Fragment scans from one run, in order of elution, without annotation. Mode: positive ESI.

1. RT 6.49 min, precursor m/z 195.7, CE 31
<peaks>
163.9  1.000
</peaks>

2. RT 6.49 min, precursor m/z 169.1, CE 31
<peaks>
151.1  1.000
141.1  0.362
137.0  0.355
150.2  0.165
123.1  0.147
107.1  0.069
152.1  0.059
140.2  0.045
109.2  0.040
</peaks>

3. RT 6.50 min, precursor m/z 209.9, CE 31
<peaks>
177.9  1.000
163.0  0.079
164.0  0.065
167.2  0.051
177.1  0.043
139.1  0.042
191.1  0.035
</peaks>

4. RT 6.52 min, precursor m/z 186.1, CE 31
<peaks>
167.1  1.000
169.0  0.898
110.1  0.729
170.0  0.632
168.2  0.537
157.2  0.225
143.1  0.177
123.1  0.158
154.0  0.157
139.2  0.156
141.0  0.139
140.1  0.124
151.1  0.103
111.2  0.094
153.0  0.093
126.2  0.093
120.0  0.089
158.1  0.089
149.1  0.085
104.1  0.081
95.1  0.081
138.1  0.079
</peaks>

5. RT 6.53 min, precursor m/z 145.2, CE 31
<peaks>
127.0  1.000
99.2  0.282
85.1  0.127
98.2  0.031
</peaks>

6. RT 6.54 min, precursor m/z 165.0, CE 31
<peaks>
133.0  1.000
132.0  0.683
133.9  0.405
118.0  0.154
149.9  0.042
</peaks>

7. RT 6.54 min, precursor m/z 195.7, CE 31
<peaks>
164.0  1.000
</peaks>

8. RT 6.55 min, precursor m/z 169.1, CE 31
<peaks>
151.1  1.000
141.1  0.332
137.1  0.266
150.3  0.190
123.1  0.168
107.2  0.086
152.2  0.042
140.2  0.039
109.1  0.033
</peaks>

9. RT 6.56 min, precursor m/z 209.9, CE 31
<peaks>
177.9  1.000
163.0  0.067
164.0  0.062
167.2  0.031
</peaks>

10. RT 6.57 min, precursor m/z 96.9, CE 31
<peaks>
79.1  1.000
69.1  0.400
97.0  0.118
68.4  0.098
55.2  0.097
70.2  0.044
</peaks>

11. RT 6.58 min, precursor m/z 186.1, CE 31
<peaks>
167.1  1.000
169.1  0.723
110.1  0.685
170.0  0.680
168.2  0.514
157.1  0.229
143.0  0.177
139.2  0.159
123.2  0.149
120.1  0.112
151.1  0.104
140.1  0.094
126.2  0.093
153.0  0.091
154.0  0.090
141.0  0.081
158.1  0.081
111.2  0.078
104.1  0.067
95.1  0.067
138.2  0.062
125.1  0.051
</peaks>

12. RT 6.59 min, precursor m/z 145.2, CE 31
<peaks>
127.0  1.000
99.1  0.285
85.1  0.136
98.3  0.038
</peaks>

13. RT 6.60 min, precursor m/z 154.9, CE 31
<peaks>
123.0  1.000
137.1  0.098
122.3  0.070
127.0  0.070
141.0  0.045
109.2  0.042
136.1  0.032
</peaks>

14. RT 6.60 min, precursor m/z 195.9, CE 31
<peaks>
164.1  1.000
</peaks>

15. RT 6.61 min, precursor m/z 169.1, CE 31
<peaks>
151.1  1.000
141.1  0.313
137.0  0.162
123.1  0.151
150.3  0.144
107.1  0.082
140.3  0.039
152.1  0.037
109.2  0.032
</peaks>

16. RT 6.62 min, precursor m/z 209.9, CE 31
<peaks>
177.9  1.000
164.1  0.061
163.1  0.056
139.1  0.034
</peaks>

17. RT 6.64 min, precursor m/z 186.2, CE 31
<peaks>
169.1  1.000
167.1  0.783
170.1  0.581
110.1  0.501
168.2  0.411
123.1  0.199
157.1  0.190
150.9  0.158
139.1  0.146
143.0  0.131
140.1  0.101
141.1  0.095
111.2  0.090
120.1  0.085
126.2  0.068
153.9  0.068
149.2  0.067
153.0  0.062
158.1  0.061
138.1  0.060
104.1  0.052
142.3  0.047
</peaks>

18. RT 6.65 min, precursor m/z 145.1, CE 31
<peaks>
127.0  1.000
99.1  0.266
85.1  0.141
</peaks>

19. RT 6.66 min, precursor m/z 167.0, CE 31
<peaks>
135.0  1.000
149.1  0.474
120.1  0.349
121.2  0.277
139.1  0.137
134.0  0.117
138.1  0.100
148.2  0.094
123.1  0.085
125.2  0.064
107.2  0.045
153.0  0.041
122.4  0.039
105.1  0.034
136.0  0.033
124.1  0.032
137.1  0.031
133.1  0.031
</peaks>

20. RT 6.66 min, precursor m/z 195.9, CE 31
<peaks>
164.0  1.000
</peaks>

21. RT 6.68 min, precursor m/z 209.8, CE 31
<peaks>
178.0  1.000
163.1  0.069
164.0  0.053
167.0  0.036
139.1  0.035
</peaks>

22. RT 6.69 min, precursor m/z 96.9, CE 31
<peaks>
79.1  1.000
69.1  0.194
97.0  0.095
55.3  0.090
78.0  0.031
</peaks>

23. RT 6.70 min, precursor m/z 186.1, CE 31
<peaks>
169.1  1.000
170.0  0.878
167.1  0.790
110.1  0.460
168.2  0.412
123.2  0.216
143.1  0.192
157.1  0.180
120.0  0.150
139.1  0.138
151.2  0.112
104.1  0.100
95.1  0.090
140.1  0.084
111.2  0.078
149.3  0.074
77.0  0.070
158.1  0.067
153.9  0.057
125.2  0.056
153.0  0.055
126.2  0.053
</peaks>

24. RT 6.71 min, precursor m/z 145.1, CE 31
<peaks>
127.1  1.000
99.1  0.289
85.1  0.153
126.1  0.042
98.3  0.038
102.0  0.032
</peaks>

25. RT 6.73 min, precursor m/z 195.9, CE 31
<peaks>
164.0  1.000
</peaks>

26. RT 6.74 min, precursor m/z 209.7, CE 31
<peaks>
178.0  1.000
163.1  0.118
139.1  0.062
164.0  0.055
167.2  0.052
191.1  0.039
192.1  0.036
</peaks>

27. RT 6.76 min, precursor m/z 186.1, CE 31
<peaks>
169.1  1.000
170.0  0.944
167.1  0.737
110.1  0.531
168.2  0.397
123.2  0.211
139.2  0.164
151.0  0.158
157.0  0.152
143.2  0.144
120.1  0.134
140.1  0.098
95.0  0.095
104.1  0.093
158.1  0.076
77.1  0.072
149.2  0.069
111.2  0.068
142.5  0.065
153.0  0.055
154.0  0.046
141.1  0.043
</peaks>

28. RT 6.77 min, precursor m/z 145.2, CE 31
<peaks>
127.1  1.000
99.1  0.264
85.1  0.157
102.0  0.046
98.4  0.036
126.2  0.032
</peaks>

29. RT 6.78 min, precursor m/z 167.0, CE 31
<peaks>
149.0  1.000
135.0  0.950
120.1  0.905
121.2  0.667
139.1  0.355
123.1  0.188
148.2  0.188
134.0  0.165
138.1  0.161
107.2  0.121
105.1  0.096
125.1  0.095
150.1  0.086
124.1  0.071
95.1  0.061
136.0  0.059
122.1  0.054
109.1  0.048
140.2  0.044
152.9  0.043
111.1  0.039
132.1  0.037
</peaks>

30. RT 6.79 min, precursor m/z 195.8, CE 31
<peaks>
163.9  1.000
177.1  0.039
</peaks>

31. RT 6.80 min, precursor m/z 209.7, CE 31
<peaks>
177.9  1.000
163.0  0.141
164.0  0.073
139.1  0.067
167.1  0.059
192.0  0.056
191.1  0.039
179.9  0.033
</peaks>

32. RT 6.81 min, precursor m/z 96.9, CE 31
<peaks>
79.1  1.000
55.1  0.082
69.2  0.079
97.2  0.040
</peaks>

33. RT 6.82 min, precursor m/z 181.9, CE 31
<peaks>
134.1  1.000
149.0  0.628
133.2  0.490
135.1  0.427
164.0  0.125
163.1  0.120
154.2  0.067
136.1  0.056
150.0  0.045
153.1  0.044
</peaks>

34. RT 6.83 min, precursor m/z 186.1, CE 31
<peaks>
170.1  1.000
169.0  0.945
167.0  0.761
110.0  0.460
168.2  0.449
123.1  0.242
139.2  0.172
151.2  0.165
143.1  0.153
157.1  0.145
120.1  0.140
104.1  0.114
95.1  0.093
140.1  0.074
149.2  0.074
158.0  0.074
77.0  0.069
153.0  0.068
138.2  0.058
126.1  0.053
125.2  0.050
111.1  0.049
</peaks>

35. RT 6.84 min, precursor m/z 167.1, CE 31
<peaks>
149.1  1.000
120.1  0.820
121.1  0.615
135.0  0.538
139.1  0.330
138.2  0.207
150.2  0.197
123.0  0.193
125.1  0.127
107.1  0.126
148.2  0.125
105.2  0.089
140.1  0.068
124.1  0.054
109.1  0.052
97.1  0.046
122.1  0.044
131.2  0.039
134.1  0.037
111.1  0.034
</peaks>

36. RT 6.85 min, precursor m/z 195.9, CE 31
<peaks>
163.9  1.000
178.0  0.065
177.1  0.061
</peaks>

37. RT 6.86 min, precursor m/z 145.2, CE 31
<peaks>
127.0  1.000
99.2  0.262
85.1  0.167
102.0  0.049
126.2  0.042
98.3  0.031
</peaks>

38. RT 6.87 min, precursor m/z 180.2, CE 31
<peaks>
134.1  1.000
133.1  0.839
163.1  0.804
150.9  0.519
162.0  0.469
152.1  0.300
135.2  0.279
161.1  0.136
132.2  0.064
148.0  0.057
147.1  0.041
105.2  0.039
153.1  0.038
137.0  0.035
145.0  0.031
</peaks>

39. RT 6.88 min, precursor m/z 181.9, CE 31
<peaks>
134.1  1.000
133.1  0.442
135.1  0.440
149.0  0.262
164.1  0.177
163.1  0.106
136.1  0.055
154.2  0.055
153.0  0.041
162.0  0.035
</peaks>

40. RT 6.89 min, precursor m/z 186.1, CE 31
<peaks>
169.1  1.000
170.0  0.941
167.1  0.702
168.2  0.429
110.2  0.405
123.2  0.221
143.0  0.171
157.1  0.145
151.1  0.144
139.1  0.129
104.0  0.119
120.0  0.101
95.0  0.085
111.2  0.080
140.1  0.079
77.1  0.058
149.1  0.057
153.1  0.053
158.1  0.041
126.2  0.038
100.2  0.033
125.3  0.033
</peaks>

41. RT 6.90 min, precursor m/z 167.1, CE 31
<peaks>
149.0  1.000
120.1  0.771
121.2  0.716
139.1  0.340
134.9  0.291
150.2  0.181
123.2  0.172
138.2  0.170
148.2  0.143
125.1  0.122
107.1  0.116
124.1  0.080
131.1  0.076
105.0  0.067
109.2  0.062
111.2  0.049
81.1  0.045
140.2  0.045
95.2  0.040
132.1  0.039
122.1  0.037
136.0  0.036
</peaks>

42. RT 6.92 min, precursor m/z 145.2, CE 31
<peaks>
127.0  1.000
99.1  0.295
85.2  0.166
102.0  0.064
126.2  0.042
</peaks>

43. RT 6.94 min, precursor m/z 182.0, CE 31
<peaks>
134.1  1.000
133.1  0.511
135.1  0.418
164.0  0.266
163.2  0.132
149.0  0.115
154.2  0.070
136.1  0.060
162.0  0.036
153.1  0.033
</peaks>

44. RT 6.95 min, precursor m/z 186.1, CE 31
<peaks>
170.1  1.000
169.0  0.791
167.0  0.638
110.1  0.346
168.3  0.339
123.2  0.185
139.1  0.141
143.1  0.130
157.1  0.129
151.2  0.116
120.1  0.104
104.1  0.098
95.1  0.078
140.2  0.070
149.1  0.065
77.1  0.053
158.1  0.045
125.1  0.044
138.1  0.044
153.1  0.044
142.4  0.042
111.1  0.039
</peaks>

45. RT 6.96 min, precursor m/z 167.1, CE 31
<peaks>
149.1  1.000
120.1  0.828
121.2  0.685
139.1  0.497
150.1  0.235
123.1  0.203
125.2  0.169
148.1  0.169
107.2  0.164
138.1  0.153
135.0  0.138
105.1  0.125
124.1  0.094
109.1  0.071
140.1  0.063
130.1  0.051
137.3  0.039
81.3  0.034
122.2  0.031
111.2  0.031
</peaks>

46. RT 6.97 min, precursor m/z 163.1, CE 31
<peaks>
107.1  1.000
132.0  0.659
133.9  0.409
146.0  0.393
145.1  0.329
89.1  0.259
117.1  0.214
119.0  0.161
118.0  0.156
135.1  0.104
144.3  0.088
131.1  0.079
101.1  0.063
136.0  0.056
105.2  0.050
121.1  0.048
147.1  0.047
150.0  0.040
127.0  0.037
116.2  0.036
130.0  0.033
103.2  0.032
</peaks>

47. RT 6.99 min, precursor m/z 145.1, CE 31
<peaks>
127.0  1.000
99.1  0.287
85.1  0.173
102.0  0.071
98.2  0.039
126.0  0.036
</peaks>

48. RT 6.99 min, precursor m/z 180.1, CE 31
<peaks>
134.1  1.000
163.0  0.994
133.1  0.951
151.0  0.825
162.0  0.714
152.0  0.335
161.2  0.286
135.1  0.267
147.1  0.081
132.1  0.073
105.1  0.068
144.9  0.061
150.1  0.049
148.2  0.048
137.1  0.044
123.2  0.039
121.1  0.032
149.1  0.031
153.2  0.031
</peaks>

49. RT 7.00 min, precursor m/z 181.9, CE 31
<peaks>
134.1  1.000
133.1  0.486
135.1  0.433
164.0  0.285
163.2  0.150
136.2  0.082
154.2  0.052
149.0  0.050
</peaks>

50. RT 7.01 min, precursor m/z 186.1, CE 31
<peaks>
170.1  1.000
169.1  0.845
167.1  0.714
168.3  0.479
110.1  0.381
142.9  0.208
123.1  0.190
157.1  0.160
139.1  0.153
151.1  0.144
104.1  0.123
120.0  0.111
95.1  0.108
140.1  0.079
153.0  0.067
111.1  0.065
77.2  0.059
149.1  0.054
158.2  0.051
125.0  0.042
126.1  0.040
138.1  0.035
</peaks>

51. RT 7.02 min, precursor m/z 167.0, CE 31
<peaks>
120.1  1.000
149.0  0.958
121.1  0.748
139.1  0.526
148.1  0.252
138.1  0.244
123.1  0.172
107.3  0.140
125.2  0.132
105.1  0.102
150.0  0.084
124.1  0.075
131.1  0.073
135.0  0.063
136.1  0.061
109.1  0.056
111.1  0.049
95.2  0.040
130.3  0.039
122.2  0.039
134.1  0.034
93.1  0.034
</peaks>

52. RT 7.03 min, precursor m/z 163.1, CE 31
<peaks>
107.0  1.000
89.1  0.294
145.1  0.273
146.0  0.260
132.0  0.212
117.1  0.156
134.0  0.120
119.0  0.108
144.0  0.105
135.0  0.087
101.1  0.060
118.1  0.052
131.1  0.043
121.2  0.036
147.1  0.035
136.0  0.032
</peaks>

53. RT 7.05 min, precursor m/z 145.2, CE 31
<peaks>
127.0  1.000
99.1  0.263
85.1  0.192
102.1  0.077
98.2  0.046
</peaks>

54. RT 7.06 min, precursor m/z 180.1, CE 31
<peaks>
163.1  1.000
133.1  0.961
151.0  0.918
134.1  0.837
162.0  0.758
152.1  0.327
161.2  0.256
135.2  0.247
132.2  0.112
147.0  0.104
105.0  0.085
137.1  0.048
123.1  0.042
145.0  0.041
148.0  0.038
149.0  0.036
138.2  0.035
120.3  0.033
146.0  0.031
</peaks>

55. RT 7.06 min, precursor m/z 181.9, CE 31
<peaks>
134.1  1.000
133.1  0.480
135.1  0.410
164.0  0.388
163.2  0.161
136.2  0.073
154.2  0.061
153.1  0.034
</peaks>

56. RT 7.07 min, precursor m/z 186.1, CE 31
<peaks>
170.0  1.000
169.0  0.866
167.1  0.561
110.1  0.343
168.2  0.323
123.1  0.199
143.0  0.175
139.1  0.161
120.1  0.115
157.2  0.112
151.2  0.109
104.2  0.105
95.1  0.084
77.1  0.077
140.2  0.059
149.2  0.052
158.2  0.048
111.2  0.040
138.1  0.039
126.2  0.034
153.0  0.032
</peaks>

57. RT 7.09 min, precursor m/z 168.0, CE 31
<peaks>
150.0  1.000
149.1  0.611
121.1  0.448
139.1  0.304
140.1  0.238
151.2  0.202
122.1  0.143
123.2  0.133
125.2  0.121
107.2  0.112
105.2  0.059
109.2  0.057
124.1  0.052
97.2  0.044
126.1  0.043
131.2  0.040
138.3  0.039
135.1  0.034
136.0  0.034
81.1  0.033
108.0  0.032
111.2  0.030
</peaks>

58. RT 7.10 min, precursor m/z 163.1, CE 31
<peaks>
107.1  1.000
145.1  0.297
89.1  0.290
146.0  0.272
117.1  0.157
132.0  0.139
144.0  0.115
119.0  0.114
101.2  0.077
135.1  0.074
134.0  0.059
131.1  0.042
136.0  0.041
121.1  0.038
147.1  0.036
</peaks>

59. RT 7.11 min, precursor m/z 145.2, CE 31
<peaks>
127.0  1.000
99.1  0.277
85.1  0.195
102.0  0.083
98.2  0.034
103.2  0.032
</peaks>

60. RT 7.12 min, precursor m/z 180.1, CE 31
<peaks>
163.0  1.000
133.1  0.841
134.2  0.794
162.0  0.713
151.0  0.662
152.1  0.291
161.2  0.254
135.2  0.193
132.2  0.131
150.4  0.092
145.0  0.069
105.1  0.047
147.0  0.045
137.1  0.041
123.2  0.039
</peaks>

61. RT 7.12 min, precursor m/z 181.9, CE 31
<peaks>
134.1  1.000
164.0  0.497
133.1  0.472
135.1  0.400
163.3  0.151
136.2  0.057
154.1  0.053
162.1  0.038
153.0  0.036
</peaks>

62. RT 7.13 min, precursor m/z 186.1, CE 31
<peaks>
170.0  1.000
169.1  0.892
167.1  0.625
168.2  0.375
110.1  0.359
123.2  0.214
143.0  0.177
139.1  0.144
157.1  0.128
120.0  0.127
95.1  0.109
151.1  0.091
104.0  0.090
77.1  0.065
149.2  0.058
158.2  0.050
140.1  0.049
111.1  0.047
125.1  0.040
153.1  0.035
138.1  0.033
126.1  0.031
</peaks>

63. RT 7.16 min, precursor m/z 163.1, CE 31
<peaks>
107.0  1.000
146.0  0.566
145.0  0.269
89.1  0.225
117.1  0.170
119.0  0.110
132.0  0.100
135.1  0.093
101.1  0.066
144.0  0.066
136.0  0.054
134.0  0.052
147.1  0.040
127.1  0.036
118.1  0.031
</peaks>

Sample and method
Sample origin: Rattus norvegicus
Mass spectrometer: Thermo Q Exactive Orbitrap
Material: brain tissue
Method: positive mode, reversed phase C18-PFP
Sample: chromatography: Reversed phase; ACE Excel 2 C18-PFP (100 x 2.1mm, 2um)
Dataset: Cocaine administration and withdrawal
Repository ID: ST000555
